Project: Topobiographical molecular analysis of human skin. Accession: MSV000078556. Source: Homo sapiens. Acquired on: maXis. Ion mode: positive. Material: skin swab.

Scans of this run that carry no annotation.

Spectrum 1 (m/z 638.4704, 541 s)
**strong (> 50 %)** 635.489, 635.991, 636.492, 638.467
**medium (15–50 %)** 117.092, 173.155, 626.976, 627.479
**weak (≤ 15 %)** 115.112, 629.954

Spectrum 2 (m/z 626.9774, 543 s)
**strong (> 50 %)** 173.154, 626.978
**medium (15–50 %)** 115.112, 117.092, 231.197, 233.173, 269.720, 270.225, 299.733, 327.761

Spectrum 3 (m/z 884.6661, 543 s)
**strong (> 50 %)** 227.200, 884.670
**medium (15–50 %)** 228.203, 229.201
**weak (≤ 15 %)** 237.101, 255.236, 283.263, 311.302, 640.939, 730.372

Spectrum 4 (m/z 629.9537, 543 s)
**strong (> 50 %)** 173.155, 233.176, 626.976, 627.482, 627.979, 629.956
**medium (15–50 %)** 115.113, 117.091, 269.717, 270.219

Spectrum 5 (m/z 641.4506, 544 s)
**strong (> 50 %)** 637.968, 638.469
**medium (15–50 %)** 638.969, 639.470, 641.447
**weak (≤ 15 %)** 173.155, 283.263, 629.450, 629.965, 638.596

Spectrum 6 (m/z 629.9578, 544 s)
**strong (> 50 %)** 173.154, 231.196, 626.976, 627.480
**medium (15–50 %)** 115.112, 117.092, 233.176, 269.722, 627.977, 629.956

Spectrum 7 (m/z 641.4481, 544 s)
**strong (> 50 %)** 637.968, 638.470, 638.970
**medium (15–50 %)** 639.471, 641.449
**weak (≤ 15 %)** 115.112, 173.153, 272.196, 629.453, 629.955

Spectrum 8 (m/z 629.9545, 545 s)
**strong (> 50 %)** 173.154, 231.195, 626.978, 627.479, 629.955
**medium (15–50 %)** 115.113, 233.174, 269.720, 298.739, 627.979

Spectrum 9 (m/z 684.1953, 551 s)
**strong (> 50 %)** 684.200
**medium (15–50 %)** 167.057, 225.042, 299.061, 429.088, 431.089
**weak (≤ 15 %)** 149.045, 239.097, 355.069, 359.026

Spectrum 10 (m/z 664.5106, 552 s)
**strong (> 50 %)** 664.512
**medium (15–50 %)** 173.154, 655.993
**weak (≤ 15 %)** 117.091, 175.141, 233.171, 311.293, 475.847, 625.214, 656.499

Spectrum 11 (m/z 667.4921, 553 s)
**strong (> 50 %)** 664.511, 665.015, 667.492
**medium (15–50 %)** 173.154, 656.495, 665.514
**weak (≤ 15 %)** 115.112, 117.095, 272.190, 656.000

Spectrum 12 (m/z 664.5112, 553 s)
**strong (> 50 %)** 664.509
**medium (15–50 %)** 655.995
**weak (≤ 15 %)** 115.074, 115.112, 117.092, 173.156, 231.197, 233.178, 656.502, 658.485

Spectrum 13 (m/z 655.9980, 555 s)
**strong (> 50 %)** 655.997
**medium (15–50 %)** 115.112, 173.154, 174.155, 231.195, 233.175, 250.199, 291.221, 298.743, 299.239

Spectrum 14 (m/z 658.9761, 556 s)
**strong (> 50 %)** 173.154, 655.998, 656.499
**medium (15–50 %)** 117.092, 231.195, 298.741, 330.237, 356.781, 656.994, 658.982

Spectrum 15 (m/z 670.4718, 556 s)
**strong (> 50 %)** 666.988, 667.489, 667.990
**medium (15–50 %)** 668.496, 670.467
**weak (≤ 15 %)** 115.112, 173.152, 658.972, 667.574, 667.626

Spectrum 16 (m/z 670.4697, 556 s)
**strong (> 50 %)** 666.988, 667.491
**medium (15–50 %)** 667.991, 668.490, 670.467
**weak (≤ 15 %)** 115.112, 173.153, 272.199, 658.981, 667.358

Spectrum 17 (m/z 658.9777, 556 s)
**strong (> 50 %)** 173.154, 655.995, 656.500
**medium (15–50 %)** 115.112, 175.134, 231.195, 269.718, 298.740, 301.215, 658.978

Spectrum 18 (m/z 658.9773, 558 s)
**strong (> 50 %)** 115.112, 173.154, 655.997, 656.498
**medium (15–50 %)** 231.197, 233.175, 269.720, 298.741, 657.001, 658.972

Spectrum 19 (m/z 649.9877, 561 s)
**strong (> 50 %)** 649.988
**medium (15–50 %)** 117.092, 173.154, 289.237, 337.101, 411.367, 647.450
**weak (≤ 15 %)** 231.195, 233.177, 291.222

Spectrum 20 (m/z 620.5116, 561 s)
**strong (> 50 %)** 227.201
**medium (15–50 %)** 228.203, 620.509
**weak (≤ 15 %)** 141.117, 183.208, 191.090, 225.055, 227.064, 289.980, 412.364

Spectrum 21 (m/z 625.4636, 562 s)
**strong (> 50 %)** 625.464
**weak (≤ 15 %)** 93.119, 97.060, 107.967, 192.161, 225.045, 227.203, 354.298, 622.030, 622.517

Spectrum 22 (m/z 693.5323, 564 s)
**strong (> 50 %)** 693.532
**weak (≤ 15 %)** 107.967, 115.112, 133.084, 173.154, 175.130, 686.011, 686.521, 691.382, 691.501

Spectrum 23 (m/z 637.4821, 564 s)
**strong (> 50 %)** 637.485
**medium (15–50 %)** 397.274
**weak (≤ 15 %)** 145.118, 213.187, 214.151, 217.103, 249.155, 339.291, 593.803, 626.986

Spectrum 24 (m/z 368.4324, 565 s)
**strong (> 50 %)** 366.140
**medium (15–50 %)** 103.052, 158.961, 162.905, 284.807, 296.038, 324.333, 365.134, 365.985, 366.409

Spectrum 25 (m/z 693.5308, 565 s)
**strong (> 50 %)** 693.532
**weak (≤ 15 %)** 115.112, 117.090, 173.154, 175.132, 231.196, 685.017, 685.520, 686.035, 687.990

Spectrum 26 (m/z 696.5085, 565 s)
**strong (> 50 %)** 693.531, 694.033, 696.509
**medium (15–50 %)** 173.154, 685.024, 694.535
**weak (≤ 15 %)** 115.112, 117.091, 686.022, 693.625

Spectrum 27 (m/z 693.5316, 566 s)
**strong (> 50 %)** 693.530
**weak (≤ 15 %)** 115.111, 117.092, 173.154, 231.197, 233.176, 371.244, 685.012, 685.512, 686.023

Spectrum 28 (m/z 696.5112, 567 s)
**strong (> 50 %)** 693.532, 694.034, 696.511
**medium (15–50 %)** 694.535
**weak (≤ 15 %)** 115.112, 117.092, 173.153, 231.196, 685.015, 685.515

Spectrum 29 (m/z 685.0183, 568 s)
**strong (> 50 %)** 173.153, 685.015
**medium (15–50 %)** 115.114, 117.093, 231.196, 232.200, 270.217, 289.243, 298.737, 356.786

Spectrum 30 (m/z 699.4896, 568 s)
**strong (> 50 %)** 696.010, 696.512, 697.012
**medium (15–50 %)** 697.513, 699.489
**weak (≤ 15 %)** 173.154, 231.195, 371.246, 696.414, 696.592
